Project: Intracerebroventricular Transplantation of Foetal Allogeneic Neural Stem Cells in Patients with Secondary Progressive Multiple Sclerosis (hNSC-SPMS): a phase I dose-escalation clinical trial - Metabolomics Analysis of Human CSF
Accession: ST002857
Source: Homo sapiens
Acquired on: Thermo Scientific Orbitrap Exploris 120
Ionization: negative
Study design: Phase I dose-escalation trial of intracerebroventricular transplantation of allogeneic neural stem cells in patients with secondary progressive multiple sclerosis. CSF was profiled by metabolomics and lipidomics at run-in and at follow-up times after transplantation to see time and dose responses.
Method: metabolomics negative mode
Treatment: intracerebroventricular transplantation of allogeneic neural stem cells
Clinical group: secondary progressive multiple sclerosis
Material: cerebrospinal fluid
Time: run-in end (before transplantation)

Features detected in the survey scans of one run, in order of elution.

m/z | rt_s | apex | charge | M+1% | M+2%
702.843 | 49 | 1.1e5 | - | - | -
111.009 | 49 | 8.8e4 | - | - | -
262.955 | 49 | 5.6e5 | - | - | -
502.936 | 49 | 4.8e5 | - | - | -
215.033 | 49 | 3.8e5 | - | - | -
94.981 | 49 | 2.6e5 | - | - | -
490.915 | 49 | 2.2e5 | - | - | -
300.953 | 49 | 2.2e5 | - | - | -
208.986 | 49 | 1.9e5 | - | - | -
330.943 | 49 | 1.8e5 | - | - | -
173.009 | 49 | 1.8e5 | - | - | -
580.848 | 49 | 1.8e5 | - | - | -
218.950 | 49 | 1.7e5 | - | - | -
710.831 | 49 | 1.5e5 | - | - | -
142.975 | 49 | 1.4e5 | - | - | -
100.934 | 49 | 1.3e5 | - | - | -
241.056 | 49 | 1.2e5 | - | - | -
154.062 | 49 | 1.2e5 | - | - | -
558.903 | 49 | 1.1e5 | - | - | -
436.907 | 49 | 1.0e5 | - | - | -
426.935 | 49 | 9.4e4 | - | - | -
210.983 | 49 | 8.8e4 | - | - | -
101.061 | 49 | 8.6e4 | - | - | -
738.826 | 49 | 8.2e4 | - | - | -
315.972 | 49 | 7.9e4 | - | - | -
85.029 | 49 | 7.9e4 | - | - | -
816.795 | 49 | 6.9e4 | - | - | -
352.945 | 50 | 1.4e6 | 1 | 8 | -
392.938 | 50 | 8.2e5 | 1 | 9 | -
272.958 | 50 | 7.8e5 | - | - | -
474.941 | 50 | 6.3e5 | 1 | 9 | -
338.930 | 50 | 4.9e5 | - | - | -
564.874 | 50 | 4.6e5 | - | - | -
420.933 | 50 | 4.5e5 | - | - | -
482.871 | 50 | 4.5e5 | - | - | -
302.948 | 50 | 3.7e5 | - | - | -
588.835 | 50 | 3.5e5 | - | - | -
460.925 | 50 | 3.2e5 | - | - | -
368.919 | 50 | 3.1e5 | - | - | -
378.922 | 50 | 2.9e5 | - | - | -
450.923 | 50 | 2.8e5 | - | - | -
474.884 | 50 | 2.6e5 | - | - | -
526.897 | 50 | 2.5e5 | - | - | -
408.912 | 50 | 2.4e5 | - | - | -
226.996 | 50 | 2.4e5 | - | - | -
604.867 | 50 | 2.4e5 | - | - | -
670.838 | 50 | 2.1e5 | - | - | -
628.828 | 50 | 2.0e5 | - | - | -
546.825 | 50 | 1.9e5 | - | - | -
248.939 | 50 | 1.8e5 | - | - | -
288.932 | 50 | 1.8e5 | - | - | -
734.792 | 50 | 1.8e5 | - | - | -
566.890 | 50 | 1.4e5 | - | - | -
556.887 | 50 | 1.3e5 | - | - | -
196.983 | 50 | 1.2e5 | - | - | -
620.840 | 50 | 1.1e5 | - | - | -
750.766 | 50 | 1.1e5 | - | - | -
840.699 | 50 | 1.1e5 | - | - | -
792.777 | 50 | 1.0e5 | - | - | -
258.942 | 50 | 9.7e4 | - | - | -
726.804 | 50 | 9.3e4 | - | - | -
488.920 | 50 | 8.9e4 | - | - | -
590.851 | 50 | 8.8e4 | - | - | -
710.774 | 50 | 8.6e4 | - | - | -
656.822 | 50 | 8.0e4 | - | - | -
882.766 | 50 | 7.4e4 | - | - | -
840.756 | 50 | 7.2e4 | - | - | -
566.833 | 50 | 6.5e4 | - | - | -
190.955 | 50 | 7.0e5 | - | - | -
458.910 | 50 | 6.1e5 | 1 | 8 | -
244.963 | 50 | 4.5e5 | - | - | -
220.945 | 50 | 4.4e5 | - | - | -
498.902 | 50 | 3.9e5 | - | - | -
612.796 | 50 | 3.6e5 | - | - | -
400.868 | 50 | 3.6e5 | - | - | -
173.104 | 50 | 3.3e5 | - | - | -
522.863 | 50 | 2.9e5 | - | - | -
326.909 | 50 | 2.6e5 | - | - | -
444.894 | 50 | 2.1e5 | - | - | -
498.845 | 50 | 2.1e5 | - | - | -
506.832 | 50 | 1.9e5 | - | - | -
484.887 | 50 | 1.8e5 | - | - | -
304.940 | 50 | 1.8e5 | - | - | -
206.950 | 50 | 1.6e5 | - | - | -
652.789 | 50 | 1.6e5 | - | - | -
514.876 | 50 | 1.6e5 | - | - | -
694.800 | 50 | 1.5e5 | - | - | -
628.771 | 50 | 1.5e5 | - | - | -
824.725 | 50 | 1.4e5 | - | - | -
550.858 | 50 | 1.4e5 | - | - | -
604.809 | 50 | 1.4e5 | - | - | -
326.966 | 50 | 1.4e5 | - | - | -
718.761 | 50 | 1.3e5 | - | - | -
686.813 | 50 | 1.3e5 | - | - | -
362.891 | 50 | 1.2e5 | - | - | -
450.897 | 50 | 1.2e5 | - | - | -
644.802 | 50 | 1.1e5 | - | - | -
402.884 | 50 | 1.1e5 | - | - | -
350.870 | 50 | 1.0e5 | - | - | -
734.735 | 50 | 9.9e4 | - | - | -
800.764 | 50 | 9.8e4 | - | - | -
410.904 | 50 | 9.6e4 | - | - | -
468.855 | 50 | 8.4e4 | - | - | -
460.868 | 50 | 7.6e4 | - | - | -
702.786 | 50 | 7.4e4 | - | - | -
367.882 | 50 | 7.4e4 | - | - | -
668.763 | 50 | 7.0e4 | - | - | -
306.937 | 50 | 6.9e4 | - | - | -
162.960 | 50 | 1.2e6 | - | - | -
310.935 | 50 | 1.1e6 | - | - | -
376.907 | 50 | 6.9e5 | 1 | 6 | -
416.899 | 50 | 5.1e5 | - | - | -
286.916 | 50 | 3.4e5 | - | - | -
268.924 | 50 | 3.3e5 | - | - | -
91.022 | 50 | 3.0e5 | - | - | -
256.927 | 50 | 2.8e5 | - | - | -
296.919 | 50 | 2.3e5 | - | - | -
432.873 | 50 | 1.7e5 | - | - | -
440.860 | 50 | 1.6e5 | - | - | -
344.932 | 50 | 1.6e5 | - | - | -
328.901 | 50 | 1.5e5 | - | - | -
538.837 | 50 | 1.1e5 | - | - | -
354.904 | 50 | 1.1e5 | - | - | -
230.948 | 50 | 1.0e5 | - | - | -
290.924 | 50 | 8.0e4 | - | - | -
540.830 | 50 | 7.4e4 | - | - | -
228.932 | 50 | 1.0e6 | - | - | -
188.939 | 50 | 4.8e5 | - | - | -
334.896 | 50 | 4.6e5 | - | - | -
294.904 | 50 | 2.5e5 | - | - | -
392.881 | 50 | 2.2e5 | - | - | -
244.906 | 50 | 2.1e5 | - | - | -
74.962 | 50 | 1.7e5 | - | - | -
178.934 | 50 | 1.4e5 | - | - | -
246.898 | 50 | 1.3e5 | - | - | -
368.894 | 50 | 1.0e5 | - | - | -
312.914 | 50 | 1.0e5 | - | - | -
206.929 | 50 | 9.9e4 | - | - | -
184.968 | 50 | 8.7e4 | - | - | -
516.869 | 50 | 8.7e4 | - | - | -
94.925 | 50 | 8.3e4 | - | - | -
220.919 | 50 | 7.4e4 | - | - | -
208.921 | 50 | 6.8e4 | - | - | -
262.929 | 51 | 2.4e5 | - | - | -
140.978 | 51 | 1.3e5 | - | - | -
224.934 | 51 | 1.1e5 | - | - | -
264.926 | 51 | 7.9e4 | - | - | -
182.923 | 51 | 7.9e4 | - | - | -
222.937 | 51 | 3.1e5 | - | - | -
180.926 | 51 | 2.3e5 | - | - | -
166.957 | 51 | 7.0e4 | - | - | -
122.968 | 51 | 2.1e5 | - | - | -
156.965 | 51 | 8.2e4 | - | - | -
168.973 | 51 | 7.7e4 | - | - | -
290.945 | 52 | 7.2e4 | - | - | -
135.895 | 53 | 1.0e5 | - | - | -
180.067 | 53 | 1.2e6 | 1 | 10 | -
151.026 | 53 | 3.3e5 | - | - | -
135.031 | 53 | 2.2e5 | - | - | -
262.070 | 53 | 1.4e5 | - | - | -
202.049 | 53 | 8.2e4 | - | - | -
243.062 | 54 | 4.7e5 | 1 | 10 | -
279.039 | 54 | 1.5e5 | - | - | -
131.071 | 54 | 1.3e5 | - | - | -
170.080 | 54 | 1.2e5 | - | - | -
188.046 | 54 | 6.5e4 | - | - | -
212.090 | 54 | 2.4e5 | 1 | 9 | -
115.040 | 54 | 1.6e5 | - | - | -
198.075 | 54 | 1.0e5 | - | - | -
194.906 | 55 | 6.3e5 | - | - | -
91.022 | 55 | 1.3e5 | - | - | -
134.895 | 56 | 8.9e5 | - | - | -
136.892 | 56 | 3.0e5 | - | - | -
96.970 | 57 | 1.3e5 | - | - | -
121.030 | 57 | 8.1e4 | - | - | -
204.971 | 57 | 3.6e5 | - | - | -
195.906 | 57 | 1.0e5 | - | - | -
91.022 | 58 | 1.3e5 | - | - | -
126.965 | 59 | 4.2e5 | - | - | -
193.963 | 60 | 7.2e4 | - | - | -
97.041 | 62 | 7.9e4 | - | - | -
159.015 | 63 | 2.0e5 | - | - | -
98.025 | 64 | 1.6e5 | - | - | -
68.014 | 64 | 1.5e5 | - | - | -
129.056 | 64 | 5.2e5 | 1 | 8 | -
126.965 | 66 | 4.5e5 | - | - | -
94.981 | 66 | 1.1e5 | - | - | -
91.022 | 67 | 1.0e5 | - | - | -
87.009 | 67 | 9.4e4 | - | - | -
109.041 | 67 | 6.4e4 | - | - | -
96.960 | 69 | 1.9e5 | - | - | -
98.025 | 69 | 1.6e5 | - | - | -
87.009 | 69 | 1.1e5 | - | - | -
120.032 | 70 | 2.1e5 | - | - | -
92.928 | 70 | 1.1e5 | - | - | -
124.040 | 70 | 6.6e4 | - | - | -
126.965 | 71 | 4.4e5 | - | - | -
164.072 | 71 | 6.7e5 | - | - | -
109.041 | 71 | 7.0e4 | - | - | -
83.025 | 72 | 4.1e5 | - | - | -
114.934 | 73 | 1.3e5 | - | - | -
115.040 | 73 | 9.6e4 | - | - | -
124.040 | 73 | 6.4e4 | - | - | -
120.032 | 74 | 2.2e5 | - | - | -
126.965 | 75 | 4.1e5 | - | - | -
312.823 | 75 | 6.8e4 | - | - | -
202.026 | 76 | 7.6e5 | - | - | -
329.022 | 76 | 9.3e4 | - | - | -
176.981 | 76 | 9.1e4 | - | - | -
91.022 | 77 | 1.0e5 | - | - | -
144.999 | 77 | 1.1e5 | - | - | -
173.995 | 77 | 7.9e4 | - | - | -
126.965 | 77 | 4.3e5 | - | - | -
189.007 | 77 | 3.8e5 | - | - | -
283.029 | 77 | 3.8e5 | 1 | 5 | -
287.011 | 77 | 1.1e5 | - | - | -
184.010 | 77 | 7.0e4 | 1 | 16 | 19
343.037 | 78 | 1.1e5 | 1 | 26 | -
172.994 | 78 | 5.2e5 | - | - | -
159.015 | 78 | 4.7e5 | - | - | -
236.992 | 78 | 2.4e5 | - | - | -
177.968 | 78 | 2.2e5 | - | - | -
91.022 | 78 | 8.8e4 | - | - | -
161.013 | 78 | 7.6e4 | - | - | -
334.977 | 78 | 7.1e4 | - | - | -
93.021 | 78 | 1.1e5 | - | - | -
165.075 | 78 | 7.7e4 | - | - | -
203.023 | 79 | 9.7e5 | - | - | -
203.030 | 79 | 1.7e5 | - | - | -
301.027 | 79 | 1.5e5 | - | - | -
222.977 | 79 | 1.1e5 | - | - | -
160.016 | 79 | 6.4e4 | - | - | -
98.025 | 79 | 1.7e5 | - | - | -
120.032 | 80 | 2.1e5 | - | - | -
188.013 | 80 | 1.4e5 | - | - | -
204.026 | 80 | 7.3e4 | - | - | -
126.965 | 81 | 4.2e5 | - | - | -
120.032 | 82 | 1.9e5 | - | - | -
126.965 | 84 | 4.3e5 | - | - | -
86.025 | 84 | 1.1e5 | - | - | -
126.965 | 87 | 4.3e5 | - | - | -
120.032 | 87 | 2.0e5 | - | - | -
96.960 | 87 | 1.8e5 | - | - | -
98.025 | 88 | 1.8e5 | - | - | -
124.040 | 88 | 6.8e4 | - | - | -
172.994 | 89 | 4.0e5 | - | - | -
112.986 | 90 | 1.6e5 | - | - | -
120.032 | 90 | 2.0e5 | - | - | -
126.965 | 91 | 4.1e5 | - | - | -
98.025 | 91 | 1.5e5 | - | - | -
72.009 | 92 | 6.5e4 | - | - | -
120.032 | 92 | 2.1e5 | - | - | -
91.022 | 93 | 9.2e4 | - | - | -
126.965 | 93 | 4.2e5 | - | - | -
112.986 | 94 | 1.5e5 | - | - | -
124.040 | 94 | 7.0e4 | - | - | -
91.022 | 94 | 8.0e4 | - | - | -
126.965 | 95 | 4.2e5 | - | - | -
121.030 | 95 | 6.6e4 | - | - | -
98.025 | 95 | 1.7e5 | - | - | -
115.040 | 96 | 1.2e5 | - | - | -
91.022 | 96 | 7.9e4 | - | - | -
160.977 | 97 | 9.6e4 | - | - | -
174.992 | 98 | 2.6e5 | - | - | -
126.965 | 98 | 4.3e5 | - | - | -
115.051 | 98 | 1.0e5 | - | - | -
188.972 | 99 | 2.1e5 | - | - | -
126.965 | 100 | 4.4e5 | - | - | -
91.022 | 100 | 8.9e4 | - | - | -
92.928 | 100 | 7.2e4 | - | - | -
75.009 | 102 | 1.8e5 | - | - | -
98.025 | 103 | 1.7e5 | - | - | -
254.997 | 104 | 1.2e5 | 1 | 12 | -
317.977 | 104 | 8.7e4 | - | - | -
172.994 | 105 | 4.9e5 | - | - | -
202.029 | 105 | 2.5e5 | - | - | -
199.007 | 105 | 7.0e4 | - | - | -
269.013 | 105 | 2.5e5 | - | - | -
134.047 | 105 | 1.9e5 | - | - | -
299.006 | 105 | 1.7e5 | - | - | -
188.972 | 105 | 3.8e5 | - | - | -
284.991 | 105 | 1.4e5 | - | - | -
359.015 | 105 | 1.3e5 | 1 | 17 | 24
344.999 | 105 | 1.2e5 | 1 | 13 | 17
241.083 | 105 | 1.1e5 | - | - | -
109.041 | 105 | 7.0e4 | - | - | -
174.955 | 106 | 1.7e5 | - | - | -
247.119 | 106 | 1.2e5 | - | - | -
170.119 | 106 | 8.9e5 | 1 | 8 | -
222.956 | 106 | 8.2e4 | - | - | -
270.975 | 106 | 7.0e4 | - | - | -
151.043 | 106 | 1.5e5 | - | - | -
201.113 | 106 | 1.1e5 | - | - | -
176.970 | 106 | 8.2e4 | - | - | -
124.040 | 106 | 8.2e4 | - | - | -
176.950 | 106 | 6.9e4 | - | - | -
271.070 | 107 | 1.1e5 | - | - | -
316.979 | 107 | 8.1e4 | - | - | -
220.996 | 107 | 7.4e4 | - | - | -
303.961 | 107 | 6.4e4 | - | - | -
177.968 | 107 | 3.4e5 | 1 | 6 | -
85.030 | 107 | 2.2e5 | - | - | -
126.905 | 107 | 1.7e5 | - | - | -
199.098 | 107 | 6.8e4 | - | - | -
224.062 | 107 | 4.9e5 | - | - | -
221.958 | 107 | 3.1e5 | - | - | -
157.087 | 107 | 4.7e5 | 1 | 9 | -
261.134 | 107 | 2.2e5 | - | - | -
220.960 | 107 | 2.1e5 | - | - | -
165.837 | 107 | 9.7e4 | - | - | -
163.840 | 107 | 8.8e4 | - | - | -
207.012 | 108 | 1.5e5 | - | - | -
171.048 | 108 | 9.8e4 | - | - | -
360.239 | 108 | 9.5e4 | - | - | -
238.969 | 108 | 8.3e4 | - | - | -
151.040 | 108 | 7.1e4 | - | - | -
178.067 | 108 | 2.5e5 | - | - | -
227.041 | 108 | 2.3e5 | - | - | -
149.010 | 108 | 1.9e5 | - | - | -
213.026 | 108 | 1.8e5 | - | - | -
168.020 | 108 | 1.3e5 | - | - | -
357.141 | 108 | 6.4e4 | - | - | -
168.989 | 108 | 8.7e5 | - | - | -
183.005 | 108 | 7.5e5 | - | - | -
212.979 | 108 | 4.2e5 | - | - | -
169.087 | 108 | 1.4e5 | - | - | -
183.103 | 108 | 4.4e5 | 1 | 8 | -
241.996 | 108 | 3.9e5 | - | - | -
185.075 | 108 | 3.2e5 | - | - | -
159.103 | 108 | 2.7e5 | - | - | -
215.129 | 108 | 2.3e5 | - | - | -
165.056 | 108 | 1.7e5 | - | - | -
287.150 | 108 | 1.2e5 | - | - | -
221.082 | 109 | 1.1e6 | - | - | -
214.145 | 109 | 6.4e5 | - | - | -
192.083 | 109 | 2.7e5 | - | - | -
236.977 | 109 | 1.0e5 | - | - | -
196.025 | 109 | 8.5e4 | - | - | -
275.150 | 109 | 6.9e4 | - | - | -
417.213 | 109 | 1.5e5 | - | - | -
197.020 | 109 | 1.4e5 | - | - | -
213.113 | 109 | 8.1e4 | - | - | -
236.096 | 109 | 6.4e5 | - | - | -
239.129 | 109 | 1.0e5 | - | - | -
73.030 | 109 | 1.0e5 | - | - | -
257.139 | 109 | 9.4e4 | - | - | -
211.098 | 109 | 6.7e4 | - | - | -
225.008 | 110 | 1.2e6 | - | - | -
148.040 | 110 | 6.8e5 | 1 | 8 | -
241.073 | 110 | 6.3e5 | 2 | 31 | -
173.118 | 110 | 3.8e5 | - | - | -
115.076 | 110 | 3.6e5 | - | - | -
301.166 | 110 | 3.6e5 | - | - | -
278.995 | 110 | 2.8e5 | - | - | -
245.139 | 110 | 2.6e5 | - | - | -
269.140 | 110 | 1.1e5 | - | - | -
106.041 | 110 | 1.1e5 | - | - | -
192.067 | 110 | 1.1e5 | - | - | -
193.087 | 110 | 6.6e4 | - | - | -
283.155 | 110 | 6.4e4 | - | - | -
253.145 | 110 | 7.2e5 | 1 | 13 | -
229.145 | 110 | 4.9e5 | - | - | -
497.167 | 110 | 4.2e5 | - | - | -
249.078 | 110 | 3.5e5 | - | - | -
149.061 | 110 | 2.8e5 | - | - | -
359.171 | 110 | 1.5e5 | - | - | -
289.166 | 110 | 8.3e4 | - | - | -
431.229 | 110 | 6.1e5 | 1 | 29 | -
162.046 | 110 | 3.0e5 | - | - | -
225.113 | 110 | 2.0e5 | - | - | -
163.025 | 110 | 1.9e5 | - | - | -
207.051 | 110 | 1.3e5 | - | - | -
215.033 | 110 | 6.6e4 | - | - | -
228.160 | 110 | 1.2e6 | 1 | 12 | -
255.088 | 110 | 5.7e5 | 2 | 29 | -
103.040 | 110 | 3.4e5 | - | - | -
180.056 | 110 | 3.0e5 | - | - | -
241.144 | 110 | 1.9e5 | - | - | -
115.040 | 110 | 1.6e5 | - | - | -
303.145 | 110 | 1.4e5 | - | - | -
185.082 | 110 | 1.4e5 | - | - | -
219.088 | 110 | 1.2e5 | - | - | -
207.103 | 110 | 1.0e5 | - | - | -
197.118 | 110 | 8.2e4 | - | - | -
235.101 | 110 | 8.2e4 | - | - | -
149.024 | 110 | 6.9e4 | - | - | -
230.140 | 111 | 7.3e5 | - | - | -
216.124 | 111 | 2.7e5 | - | - | -
170.119 | 111 | 2.6e5 | - | - | -
157.069 | 111 | 1.2e5 | - | - | -
91.022 | 111 | 1.1e5 | - | - | -
122.025 | 111 | 7.5e4 | - | - | -
285.134 | 111 | 7.5e5 | 1 | 17 | -
167.020 | 111 | 7.0e5 | - | - | -
228.041 | 111 | 2.9e5 | - | - | -
229.038 | 111 | 2.1e5 | - | - | -
356.016 | 111 | 9.7e4 | - | - | -
209.082 | 111 | 9.3e4 | - | - | -
243.160 | 111 | 1.3e6 | - | - | -
162.056 | 111 | 5.0e5 | - | - | -
